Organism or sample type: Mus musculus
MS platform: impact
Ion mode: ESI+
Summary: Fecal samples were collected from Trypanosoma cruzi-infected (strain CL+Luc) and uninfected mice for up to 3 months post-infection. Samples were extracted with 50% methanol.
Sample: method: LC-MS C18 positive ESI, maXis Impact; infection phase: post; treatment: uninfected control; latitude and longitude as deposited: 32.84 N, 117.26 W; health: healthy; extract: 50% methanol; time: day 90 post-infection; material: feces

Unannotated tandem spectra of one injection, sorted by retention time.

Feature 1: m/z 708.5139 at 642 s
peak_list = [(117.096, 1000), (447.294, 969), (446.289, 874), (679.464, 873), (505.335, 852), (475.309, 833), (563.377, 787), (621.419, 773), (389.254, 736), (175.138, 700), (706.475, 695), (504.328, 655), (695.456, 636), (405.249, 635), (438.290, 618), (417.268, 616), (409.269, 569), (706.141, 566), (463.292, 553), (467.311, 549), (637.413, 515), (388.246, 513), (380.250, 504), (157.127, 489), (521.333, 474), (579.369, 462), (533.351, 459), (496.334, 429), (233.179, 426), (347.208, 425), (706.814, 412), (562.372, 377), (87.050, 361), (467.812, 351), (115.081, 340), (680.464, 339)]

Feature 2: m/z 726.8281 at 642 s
peak_list = [(726.829, 1000), (117.096, 103), (621.417, 89), (468.304, 88), (447.294, 87), (679.458, 81), (389.255, 80), (410.259, 79), (497.323, 78), (439.284, 73), (409.272, 69), (438.289, 68), (467.311, 66), (563.380, 65), (505.336, 63), (681.440, 60), (555.364, 55), (380.249, 55), (526.345, 54), (468.805, 52), (496.330, 52), (381.239, 50), (391.235, 50), (725.242, 48), (157.127, 46), (584.386, 46), (186.130, 45), (175.138, 45), (439.783, 42), (623.399, 41), (438.791, 41), (233.178, 39), (99.086, 39), (449.275, 39), (351.227, 38), (525.351, 37)]

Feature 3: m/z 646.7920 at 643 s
peak_list = [(447.294, 1000), (505.336, 884), (621.418, 817), (563.377, 758), (389.253, 746), (438.291, 571), (409.269, 527), (467.311, 513), (496.332, 453), (117.096, 407), (380.249, 404), (175.137, 364), (438.793, 283), (525.352, 281), (331.212, 270), (622.424, 266), (371.243, 250), (409.771, 250), (448.298, 244), (506.339, 241), (313.202, 238), (564.382, 231), (467.813, 221), (233.178, 215), (351.228, 215), (496.835, 211), (186.129, 198), (554.373, 196), (390.256, 192), (157.109, 188), (99.086, 188), (429.286, 181), (380.750, 181), (157.126, 167), (525.857, 158)]

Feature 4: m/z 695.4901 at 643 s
peak_list = [(679.459, 1000), (447.294, 954), (117.096, 901), (389.252, 852), (505.336, 824), (419.262, 792), (563.377, 779), (453.296, 772), (175.138, 769), (621.420, 757), (651.431, 756), (438.290, 689), (477.304, 666), (424.274, 643), (535.346, 620), (593.389, 603), (482.316, 602), (233.179, 601), (395.254, 587), (157.128, 535), (511.338, 535), (467.311, 527), (361.224, 519), (409.270, 515), (380.248, 475), (99.086, 454), (366.233, 447), (115.081, 438), (496.334, 408), (692.469, 404), (540.359, 391), (648.444, 389), (622.424, 385), (680.462, 378), (186.128, 377), (453.799, 364)]

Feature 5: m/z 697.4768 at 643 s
peak_list = [(697.478, 1000), (447.295, 81), (438.291, 73), (424.275, 72), (453.296, 71), (482.315, 69), (505.338, 69), (679.460, 69), (389.252, 65), (621.418, 64), (117.096, 63), (511.338, 62), (409.270, 61), (419.264, 59), (563.378, 55), (651.430, 53), (467.312, 51), (395.254, 51), (380.249, 50), (477.304, 50), (361.223, 46), (496.332, 46), (175.137, 44), (593.387, 42), (535.349, 38), (540.360, 38), (99.086, 38), (569.377, 37), (525.356, 36), (453.795, 36), (482.816, 35), (438.794, 33), (186.128, 32), (424.778, 32), (395.758, 31), (157.127, 31)]

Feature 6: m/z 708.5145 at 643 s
peak_list = [(447.294, 1000), (117.096, 949), (679.461, 886), (706.475, 873), (175.138, 866), (446.289, 862), (563.378, 841), (389.252, 815), (505.334, 782), (706.810, 765), (706.140, 755), (475.309, 747), (438.289, 680), (695.456, 669), (504.331, 665), (409.271, 625), (467.311, 590), (621.419, 586), (417.265, 581), (463.290, 562), (405.249, 543), (579.372, 520), (380.249, 503), (562.369, 485), (388.247, 477), (533.350, 445), (521.330, 438), (99.086, 434), (637.412, 431), (496.334, 401), (347.206, 393), (504.829, 345), (371.243, 344), (157.126, 342), (233.179, 342), (359.224, 333)]

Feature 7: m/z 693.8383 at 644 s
peak_list = [(447.294, 1000), (117.096, 965), (621.420, 889), (419.264, 864), (453.295, 841), (505.336, 838), (679.461, 827), (482.316, 783), (563.377, 782), (424.275, 766), (651.430, 752), (389.254, 714), (175.137, 706), (511.338, 693), (593.387, 628), (409.272, 598), (380.249, 582), (438.291, 581), (395.255, 577), (467.309, 562), (361.222, 534), (477.305, 487), (535.345, 481), (496.331, 466), (540.356, 458), (482.819, 458), (233.178, 456), (453.797, 416), (366.232, 407), (371.243, 401), (186.130, 389), (99.086, 387), (438.791, 360), (467.814, 341), (157.127, 324), (680.462, 324)]

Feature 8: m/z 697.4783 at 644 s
peak_list = [(697.478, 1000), (424.276, 86), (679.461, 77), (447.295, 74), (453.297, 69), (511.338, 67), (505.337, 63), (482.318, 62), (438.291, 61), (389.254, 60), (419.264, 59), (621.420, 58), (563.378, 57), (117.096, 56), (467.312, 53), (395.254, 53), (409.270, 50), (651.429, 49), (593.389, 48), (361.223, 45), (540.360, 44), (380.249, 43), (477.306, 42), (453.798, 42), (496.332, 41), (175.138, 41), (424.778, 35), (366.236, 34), (409.772, 34), (569.379, 34), (482.818, 33), (186.130, 32), (535.349, 32), (99.086, 31), (511.840, 31), (467.813, 30)]

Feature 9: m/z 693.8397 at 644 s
peak_list = [(679.463, 1000), (447.296, 962), (117.096, 902), (389.253, 854), (424.275, 842), (621.421, 826), (563.379, 825), (453.295, 775), (505.337, 754), (651.431, 743), (482.318, 739), (175.137, 712), (419.265, 708), (438.290, 696), (477.305, 694), (467.312, 649), (395.255, 620), (535.346, 613), (593.389, 587), (409.270, 581), (366.232, 528), (511.339, 514), (361.223, 495), (540.359, 485), (496.333, 483), (380.249, 467), (233.178, 453), (99.086, 407), (482.819, 387), (453.798, 387), (313.201, 385), (433.280, 353), (525.350, 343), (511.842, 338), (424.776, 337), (157.127, 337)]

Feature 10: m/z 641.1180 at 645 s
peak_list = [(447.295, 1000), (505.337, 874), (389.253, 827), (621.419, 750), (563.378, 728), (117.097, 666), (409.272, 441), (175.137, 410), (438.291, 406), (467.312, 396), (380.250, 340), (313.202, 282), (331.213, 262), (157.128, 256), (233.178, 245), (115.081, 233), (506.340, 226), (496.332, 211), (99.085, 210), (87.050, 204), (157.109, 204), (622.424, 196), (371.245, 190), (525.352, 190), (448.297, 188), (438.793, 179), (186.129, 177), (564.382, 166), (409.775, 165), (351.229, 160), (554.376, 156), (255.162, 129), (429.286, 126), (467.813, 124), (496.836, 117), (380.752, 113)]

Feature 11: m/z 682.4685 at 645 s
peak_list = [(682.469, 1000), (447.296, 81), (117.096, 78), (679.459, 76), (431.282, 59), (409.271, 59), (438.291, 57), (460.303, 55), (433.280, 54), (621.422, 54), (563.379, 54), (389.253, 53), (665.447, 51), (489.326, 50), (505.339, 47), (380.250, 47), (549.364, 46), (496.333, 44), (373.243, 43), (678.952, 42), (680.464, 40), (402.265, 40), (467.312, 39), (607.405, 39), (663.120, 37), (662.785, 37), (375.237, 37), (175.137, 35), (491.320, 33), (663.456, 33), (99.086, 32), (518.344, 31), (547.365, 31), (679.201, 30), (489.829, 30), (460.807, 28)]

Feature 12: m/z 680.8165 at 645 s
peak_list = [(678.457, 1000), (677.459, 977), (677.964, 897), (678.701, 817), (677.710, 758), (677.800, 700), (678.951, 679), (447.296, 672), (117.096, 631), (505.337, 592), (678.132, 559), (621.421, 545), (433.280, 541), (563.379, 517), (175.137, 517), (665.443, 477), (389.254, 430), (375.238, 430), (678.210, 419), (431.282, 418), (460.303, 405), (409.271, 385), (549.363, 379), (491.321, 377), (438.290, 366), (402.260, 364), (607.406, 346), (489.324, 337), (157.126, 336), (380.250, 318), (679.201, 318), (115.081, 297), (467.308, 251), (157.109, 242), (373.241, 230)]

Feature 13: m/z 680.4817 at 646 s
peak_list = [(677.460, 1000), (117.097, 675), (677.715, 643), (678.455, 643), (677.961, 634), (505.338, 606), (563.379, 593), (447.296, 586), (491.323, 574), (678.700, 563), (677.798, 486), (433.280, 485), (621.420, 485), (402.264, 479), (549.366, 433), (389.253, 432), (175.138, 430), (665.448, 427), (431.282, 427), (678.951, 423), (489.325, 415), (678.130, 396), (460.305, 388), (607.403, 379), (467.313, 377), (438.294, 377), (409.271, 369), (678.216, 365), (380.249, 312), (157.127, 304), (233.179, 301), (186.129, 290), (375.238, 290), (373.241, 276), (115.082, 275), (87.050, 271)]

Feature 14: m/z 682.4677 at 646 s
peak_list = [(682.468, 1000), (679.459, 69), (447.297, 68), (505.337, 59), (460.303, 59), (433.280, 55), (489.325, 52), (665.447, 51), (621.421, 51), (117.096, 49), (431.284, 49), (563.378, 49), (389.252, 48), (409.270, 45), (438.292, 45), (491.322, 43), (402.263, 43), (375.238, 39), (467.312, 39), (373.243, 38), (518.347, 38), (607.405, 36), (380.250, 33), (549.362, 33), (175.137, 32), (680.468, 30), (496.330, 29), (547.365, 28), (99.086, 24), (438.793, 23), (233.178, 23), (431.783, 23), (467.815, 23), (186.129, 22), (678.955, 21), (489.829, 21)]

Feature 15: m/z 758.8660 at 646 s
peak_list = [(117.096, 1000), (755.510, 898), (175.138, 726), (755.842, 546), (755.176, 527), (737.506, 521), (563.382, 514), (679.463, 502), (133.091, 500), (756.510, 474), (505.335, 463), (756.181, 450), (233.180, 445), (99.087, 438), (115.081, 414), (461.293, 406), (621.423, 405), (157.128, 391), (447.294, 386), (490.315, 377), (725.471, 354), (468.303, 346), (467.310, 336), (438.292, 323), (497.321, 321), (439.284, 318), (667.425, 316), (313.203, 314), (389.257, 312), (548.357, 311), (403.254, 302), (609.382, 301), (377.219, 299), (519.338, 292), (432.275, 287), (453.296, 281)]

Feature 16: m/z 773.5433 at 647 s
peak_list = [(117.096, 1000), (175.137, 975), (447.297, 688), (679.462, 650), (505.336, 604), (621.419, 604), (99.086, 547), (157.127, 547), (737.500, 500), (770.184, 490), (770.516, 485), (438.291, 476), (409.273, 450), (133.092, 449), (389.255, 449), (454.287, 423), (769.500, 423), (711.449, 419), (769.849, 389), (563.380, 379), (115.081, 376), (233.180, 376), (653.405, 367), (541.349, 366), (483.311, 347), (157.109, 344), (186.129, 334), (467.311, 332), (425.268, 331), (173.105, 325), (380.249, 321), (363.199, 296), (512.322, 291), (770.853, 280), (599.388, 277), (396.243, 272)]

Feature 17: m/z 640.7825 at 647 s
peak_list = [(447.295, 1000), (505.337, 993), (117.097, 708), (389.255, 698), (563.378, 684), (175.138, 597), (621.420, 533), (438.290, 490), (467.308, 438), (409.269, 434), (157.127, 370), (496.333, 366), (380.250, 321), (448.301, 287), (233.180, 285), (99.087, 282), (313.200, 273), (331.210, 271), (409.776, 266), (506.341, 260), (115.081, 251), (87.050, 247), (564.382, 245), (371.244, 242), (622.421, 212), (438.789, 202), (525.357, 198), (503.325, 184), (186.131, 176), (108.091, 167), (467.812, 163), (351.227, 139), (525.858, 132), (255.160, 131), (380.750, 130), (429.283, 125)]

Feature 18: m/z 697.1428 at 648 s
peak_list = [(697.144, 1000), (447.294, 57), (679.461, 50), (453.296, 45), (117.096, 44), (505.336, 43), (438.290, 40), (563.377, 39), (395.255, 38), (389.252, 38), (419.266, 38), (621.418, 37), (424.275, 37), (482.318, 35), (511.338, 35), (651.431, 34), (409.270, 34), (477.306, 34), (467.313, 33), (361.224, 29), (175.138, 29), (535.349, 28), (380.252, 28), (593.390, 27), (496.331, 26), (453.800, 23), (569.382, 23), (540.359, 23), (460.302, 21), (525.354, 20), (366.234, 20), (115.081, 20), (665.445, 20), (157.128, 20)]

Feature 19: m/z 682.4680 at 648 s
peak_list = [(682.468, 1000), (679.461, 57), (447.297, 55), (117.096, 53), (621.419, 52), (665.445, 52), (505.335, 48), (489.326, 47), (433.280, 46), (438.291, 45), (431.281, 44), (563.378, 44), (375.239, 42), (460.303, 41), (467.312, 41), (409.271, 40), (373.240, 39), (402.263, 38), (607.404, 37), (389.254, 37), (549.365, 37), (491.321, 35), (380.249, 31), (175.137, 31), (496.332, 31), (680.465, 30), (518.344, 30), (460.807, 28), (525.355, 27), (438.794, 27), (186.128, 26), (313.202, 25), (157.128, 24), (547.367, 22)]

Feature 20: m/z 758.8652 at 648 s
peak_list = [(117.096, 1000), (175.137, 753), (755.506, 688), (447.296, 578), (233.179, 554), (621.419, 543), (737.505, 497), (99.086, 458), (157.126, 448), (467.312, 429), (679.458, 425), (186.128, 410), (389.253, 406), (438.292, 380), (115.081, 368), (505.336, 359), (667.426, 359), (755.841, 357), (435.260, 344), (87.051, 344), (409.268, 343), (519.338, 331), (490.313, 312), (432.273, 310), (377.216, 307), (461.295, 306), (563.376, 306), (725.468, 306), (755.175, 301), (548.357, 294), (606.406, 294), (151.091, 289), (468.306, 278), (433.279, 265), (496.335, 258), (403.257, 257)]

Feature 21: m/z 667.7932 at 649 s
peak_list = [(667.792, 1000), (447.295, 111), (563.381, 92), (505.336, 89), (648.110, 87), (621.420, 83), (389.254, 81), (438.291, 78), (467.311, 76), (409.269, 73), (380.248, 70), (648.445, 70), (117.096, 63), (496.333, 57), (175.137, 47), (438.791, 47), (467.815, 42), (409.774, 42), (525.356, 40), (496.835, 38), (648.779, 35), (371.244, 34), (186.128, 33), (554.372, 33), (525.855, 32), (622.422, 32), (313.202, 31), (157.128, 30), (351.229, 29), (233.180, 29), (99.086, 29), (564.383, 28)]

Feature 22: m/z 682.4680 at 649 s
peak_list = [(682.468, 1000), (447.295, 61), (679.461, 59), (431.284, 58), (389.253, 51), (621.419, 48), (433.280, 47), (665.446, 47), (505.337, 46), (117.097, 46), (460.305, 46), (563.378, 45), (438.291, 45), (402.263, 42), (409.270, 41), (607.402, 41), (491.321, 40), (467.312, 39), (549.363, 39), (489.324, 39), (375.240, 36), (518.347, 34), (175.138, 33), (380.250, 33), (496.333, 33), (680.466, 27), (373.242, 27), (547.365, 24), (402.763, 23), (489.827, 22), (666.451, 21), (460.806, 21), (157.126, 21), (371.242, 20), (525.355, 20)]

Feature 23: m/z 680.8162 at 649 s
peak_list = [(447.296, 1000), (117.096, 984), (563.378, 846), (433.281, 804), (505.337, 798), (621.419, 785), (607.404, 782), (175.138, 767), (665.447, 724), (431.283, 722), (389.253, 708), (491.322, 694), (489.323, 627), (438.291, 624), (375.239, 592), (549.362, 586), (402.263, 569), (467.312, 559), (409.270, 538), (496.332, 514), (460.304, 484), (677.711, 482), (518.346, 443), (380.249, 418), (677.456, 398), (678.456, 398), (677.963, 390), (373.239, 384), (233.178, 371), (157.127, 354), (409.772, 333), (666.451, 333)]

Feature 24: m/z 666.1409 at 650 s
peak_list = [(447.296, 1000), (505.336, 787), (563.379, 758), (621.419, 742), (389.254, 643), (438.291, 551), (117.096, 527), (409.270, 527), (467.313, 519), (663.121, 493), (175.138, 450), (496.332, 425), (663.454, 375), (380.249, 366), (662.787, 362), (496.838, 333), (233.179, 332), (525.354, 323), (438.792, 301), (313.203, 289), (467.812, 261), (409.771, 250), (448.299, 247), (622.423, 245), (351.227, 244), (564.379, 242), (331.214, 240), (157.126, 235), (186.128, 234), (371.244, 225), (506.341, 217), (554.374, 202), (648.112, 186), (157.110, 182)]

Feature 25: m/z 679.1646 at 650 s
peak_list = [(447.295, 1000), (433.279, 840), (117.096, 831), (665.446, 830), (621.419, 805), (460.303, 792), (489.323, 777), (491.322, 772), (389.253, 766), (607.404, 759), (438.291, 752), (431.283, 747), (505.337, 722), (402.262, 698), (563.379, 682), (409.270, 681), (467.311, 678), (175.137, 665), (375.239, 665), (549.363, 594), (518.347, 565), (373.240, 558), (380.250, 502), (677.460, 487), (157.127, 460), (525.355, 449), (496.331, 415), (547.366, 386), (460.804, 386), (233.179, 367), (489.827, 359), (467.813, 347), (431.783, 331)]

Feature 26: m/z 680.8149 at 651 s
peak_list = [(447.294, 1000), (621.420, 865), (117.096, 863), (433.279, 814), (505.336, 807), (563.377, 790), (665.445, 775), (460.304, 737), (491.321, 725), (389.254, 718), (175.137, 686), (431.283, 654), (375.238, 618), (489.324, 613), (607.404, 612), (549.362, 611), (438.291, 591), (409.272, 559), (467.312, 554), (380.250, 476), (518.344, 449), (402.261, 445), (99.086, 407), (547.364, 394), (666.449, 370), (157.127, 370), (373.241, 367), (431.785, 357), (313.201, 353), (460.805, 348), (233.178, 347), (496.332, 346), (677.709, 337)]

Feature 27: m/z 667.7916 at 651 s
peak_list = [(667.792, 1000), (447.295, 94), (505.336, 78), (409.269, 75), (621.419, 73), (438.290, 72), (389.254, 71), (467.312, 70), (563.379, 66), (496.332, 58), (117.096, 53), (380.249, 47), (525.354, 42), (175.138, 36), (622.423, 31), (496.833, 31), (186.128, 30), (371.244, 30), (554.375, 29), (438.792, 29), (351.228, 28), (409.771, 28), (313.202, 27), (467.813, 27), (525.856, 27), (331.212, 25), (233.179, 24), (564.379, 24), (506.340, 23), (380.750, 22), (448.299, 22), (157.110, 21), (157.127, 20), (342.223, 19)]

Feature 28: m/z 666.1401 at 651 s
peak_list = [(447.295, 1000), (505.337, 784), (563.378, 724), (621.420, 710), (389.253, 680), (409.271, 578), (438.291, 554), (117.096, 552), (467.311, 511), (496.333, 484), (380.250, 427), (175.137, 402), (622.422, 335), (525.355, 330), (438.793, 309), (467.813, 281), (186.128, 275), (371.244, 260), (351.230, 249), (233.178, 243), (496.834, 242), (409.771, 240), (506.339, 235), (564.383, 231), (313.201, 228), (331.211, 225), (448.297, 223), (663.119, 217), (157.127, 202), (554.373, 185), (157.108, 183), (525.857, 172), (380.751, 163), (390.258, 163)]

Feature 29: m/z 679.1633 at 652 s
peak_list = [(447.295, 1000), (431.282, 824), (505.336, 822), (117.096, 812), (621.419, 803), (389.254, 784), (665.446, 764), (489.324, 756), (433.280, 742), (409.270, 722), (460.302, 719), (563.377, 694), (438.291, 671), (402.262, 612), (607.403, 608), (549.361, 596), (491.319, 593), (175.137, 590), (375.237, 579), (467.312, 575), (518.345, 534), (380.251, 475), (547.364, 462), (373.239, 447), (496.333, 391), (677.456, 380), (233.179, 366), (467.814, 344), (313.203, 343), (186.128, 338), (371.243, 337), (525.355, 333)]

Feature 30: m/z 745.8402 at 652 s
peak_list = [(745.841, 1000), (447.294, 50), (468.305, 47), (439.280, 46), (679.462, 45), (737.503, 44), (117.096, 43), (497.322, 43), (621.420, 39), (739.485, 37), (555.365, 36), (389.253, 36), (410.261, 35), (505.335, 35), (563.380, 34), (438.287, 34), (467.311, 33), (526.344, 32), (175.137, 31), (409.270, 30), (496.332, 29), (99.086, 29), (681.445, 29), (584.383, 26), (391.232, 26), (497.824, 26), (233.180, 25), (449.272, 25), (157.127, 24), (115.081, 23), (381.239, 22), (555.867, 22), (565.357, 22), (380.247, 22), (738.503, 21), (525.348, 21)]

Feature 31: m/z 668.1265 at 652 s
peak_list = [(668.127, 1000), (447.295, 155), (438.290, 124), (505.336, 120), (621.421, 118), (409.270, 113), (389.254, 112), (467.313, 112), (563.378, 105), (496.332, 90), (380.249, 82), (117.096, 75), (438.793, 64), (525.354, 58), (467.813, 54), (175.138, 52), (622.424, 52), (313.201, 48), (409.772, 47), (496.834, 46), (371.243, 42), (554.375, 42), (351.228, 40), (525.856, 40), (448.299, 40), (331.212, 39), (186.129, 38), (380.751, 36), (564.381, 35), (506.340, 34), (99.086, 29), (583.395, 27), (157.108, 27)]

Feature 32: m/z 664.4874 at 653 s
peak_list = [(447.294, 1000), (505.337, 917), (621.419, 894), (389.254, 832), (438.290, 782), (563.378, 781), (409.270, 750), (467.311, 736), (380.250, 593), (496.332, 532), (117.097, 510), (175.138, 473), (525.355, 417), (313.202, 345), (409.771, 343), (438.792, 339), (622.423, 330), (351.229, 322), (467.813, 315), (371.245, 280), (554.374, 272), (233.178, 267), (186.129, 261), (496.833, 254), (331.213, 251), (506.339, 230), (448.298, 229), (564.382, 222), (525.855, 217), (380.752, 215), (157.126, 200), (429.286, 198), (115.081, 184), (583.396, 182), (157.109, 179), (390.256, 169)]

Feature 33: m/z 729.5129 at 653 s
peak_list = [(117.096, 1000), (175.137, 793), (679.462, 727), (621.419, 720), (389.253, 705), (447.296, 690), (446.287, 665), (475.309, 652), (726.492, 638), (563.376, 631), (504.330, 594), (695.457, 587), (505.335, 581), (157.127, 551), (405.249, 502), (467.314, 495), (99.087, 493), (409.270, 477), (463.291, 473), (637.416, 451), (233.178, 448), (533.348, 429), (521.332, 415), (438.290, 408), (579.372, 401), (682.468, 396), (115.081, 392), (726.160, 387), (496.329, 379), (380.249, 369), (562.369, 369), (417.266, 352), (680.463, 348), (371.245, 337), (525.351, 336), (388.248, 323)]

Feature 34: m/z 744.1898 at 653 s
peak_list = [(117.096, 1000), (175.138, 771), (439.283, 679), (447.294, 647), (737.503, 628), (526.344, 593), (679.460, 574), (739.482, 525), (389.254, 523), (563.375, 523), (410.259, 520), (740.495, 518), (505.337, 515), (621.418, 504), (157.126, 502), (391.233, 489), (497.323, 489), (438.291, 436), (623.400, 436), (740.833, 433), (409.271, 427), (681.439, 418), (555.365, 413), (233.178, 407), (468.300, 400), (565.359, 398), (496.331, 387), (507.316, 376), (449.276, 373), (381.238, 361), (380.250, 358), (584.387, 333), (115.080, 332), (497.826, 330), (186.129, 330), (99.087, 318)]

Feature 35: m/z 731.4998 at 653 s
peak_list = [(731.500, 1000), (446.288, 74), (475.310, 74), (504.329, 64), (447.294, 64), (417.268, 58), (563.377, 58), (389.253, 57), (679.459, 57), (467.312, 56), (505.336, 56), (117.096, 55), (621.419, 53), (388.247, 51), (409.267, 49), (438.291, 49), (562.373, 46), (405.249, 46), (695.458, 41), (533.350, 41), (157.127, 40), (496.331, 37), (637.412, 36), (463.287, 36), (175.138, 36), (446.789, 34), (380.249, 34), (504.834, 34), (99.086, 33), (402.264, 32), (347.209, 31), (351.228, 31), (313.203, 31), (409.772, 30), (424.276, 29), (431.282, 29)]

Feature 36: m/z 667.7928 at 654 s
peak_list = [(667.793, 1000), (447.295, 84), (621.421, 77), (438.292, 70), (505.337, 70), (389.254, 69), (563.378, 68), (409.271, 63), (467.312, 60), (496.332, 50), (380.251, 48), (117.096, 45), (525.354, 38), (438.793, 33), (175.138, 32), (496.836, 29), (467.814, 29), (622.424, 29), (313.204, 29), (409.773, 28), (371.244, 28), (351.229, 28), (554.375, 26), (186.129, 23), (564.382, 23), (448.299, 21), (331.212, 20), (233.179, 20), (380.752, 20), (157.109, 20), (506.340, 19), (429.286, 19), (525.855, 19), (583.397, 18), (157.127, 17)]

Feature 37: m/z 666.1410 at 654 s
peak_list = [(447.296, 1000), (505.337, 879), (621.420, 867), (389.254, 754), (563.379, 704), (467.313, 650), (438.292, 644), (409.271, 595), (117.096, 492), (496.333, 468), (175.138, 422), (380.249, 377), (525.354, 360), (467.815, 330), (438.794, 309), (186.129, 300), (622.424, 289), (409.773, 274), (233.179, 266), (313.203, 266), (371.244, 264), (496.835, 254), (331.213, 248), (564.381, 245), (448.299, 243), (506.341, 243), (351.229, 219), (157.126, 211), (554.374, 208), (525.857, 202), (99.086, 185), (429.285, 185), (157.110, 172), (390.256, 172)]

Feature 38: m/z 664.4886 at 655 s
peak_list = [(447.297, 1000), (621.420, 828), (563.378, 802), (505.337, 796), (389.254, 725), (409.270, 716), (438.292, 714), (467.312, 665), (496.334, 536), (380.250, 527), (117.096, 469), (525.354, 428), (175.138, 395), (467.813, 339), (438.794, 319), (371.245, 293), (313.202, 286), (409.773, 284), (351.230, 270), (186.129, 269), (496.835, 264), (554.375, 249), (622.424, 242), (233.180, 236), (564.383, 236), (331.212, 230), (157.110, 227), (506.342, 223), (380.751, 220), (525.856, 216), (448.298, 205), (583.396, 191), (157.126, 175), (429.286, 175), (342.224, 174), (99.086, 166)]

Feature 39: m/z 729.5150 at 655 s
peak_list = [(117.097, 1000), (505.338, 619), (447.296, 559), (175.137, 533), (679.462, 506), (695.456, 462), (446.290, 455), (504.328, 453), (389.255, 445), (621.419, 417), (563.380, 410), (405.250, 405), (475.310, 389), (463.289, 386), (417.267, 372), (637.414, 347), (467.312, 345), (438.290, 340), (99.086, 338), (521.332, 337), (233.179, 335), (409.271, 334), (533.351, 330), (157.127, 329), (347.207, 327), (579.374, 308), (115.081, 290), (388.245, 289), (562.374, 283), (726.494, 263), (726.157, 255), (504.832, 241), (419.267, 239), (438.793, 234), (380.252, 233), (186.129, 232)]

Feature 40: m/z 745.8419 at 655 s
peak_list = [(745.843, 1000), (117.096, 57), (439.284, 53), (410.260, 52), (737.505, 50), (468.305, 50), (679.464, 50), (467.312, 50), (447.296, 49), (739.486, 48), (438.291, 45), (621.420, 44), (409.270, 41), (555.367, 41), (497.324, 41), (496.330, 40), (563.378, 40), (389.255, 39), (175.138, 39), (505.336, 38), (526.347, 35), (381.240, 32), (380.250, 31), (681.442, 30), (233.178, 29), (584.388, 29), (186.129, 28), (467.812, 28), (497.824, 28), (449.277, 27), (391.234, 26), (157.129, 26), (99.087, 25), (525.352, 25), (507.316, 24), (468.806, 23)]
